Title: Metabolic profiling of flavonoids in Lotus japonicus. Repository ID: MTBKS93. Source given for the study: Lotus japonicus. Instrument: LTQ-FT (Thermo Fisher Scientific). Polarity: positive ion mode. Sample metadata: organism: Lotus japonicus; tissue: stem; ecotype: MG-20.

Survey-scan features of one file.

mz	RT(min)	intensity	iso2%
810.414	3.02	6.1e4	-
810.915	3.28	5.0e4	-
609.280	4.26	8.4e4	-
1123.675	4.51	5.5e4	-
814.987	4.98	7.0e4	99
818.981	4.98	4.0e4	30
674.130	4.98	3.8e4	-
816.984	5.25	6.2e4	-
480.984	5.25	4.6e4	-
814.987	5.26	5.6e4	-
478.986	5.31	4.1e4	-
271.188	5.47	6.4e4	-
1123.676	5.47	4.3e4	24
363.008	5.78	3.4e4	-
517.043	5.80	4.1e4	-
501.069	5.80	3.8e4	-
652.229	6.08	5.2e4	7
609.280	6.13	8.9e4	-
490.176	6.13	5.0e4	-
504.192	6.15	1.2e5	3
564.213	6.16	2.6e5	4
455.116	6.16	1.1e5	10
439.142	6.18	1.0e5	-
389.165	6.18	6.1e4	-
689.210	6.35	3.6e4	-
1123.676	6.43	3.7e4	29
347.077	6.50	7.9e4	-
349.075	6.55	3.9e4	-
672.116	6.56	4.6e4	38
704.213	6.58	4.6e4	-
458.187	6.59	1.7e5	-
582.031	6.59	3.4e4	45
490.176	6.61	4.1e4	-
322.149	6.61	3.5e4	-
689.210	6.63	6.3e4	-
527.158	6.64	1.1e5	-
381.079	6.64	1.0e5	8
543.132	6.64	6.2e4	-
360.150	6.66	4.1e5	2
522.203	6.66	2.4e5	3
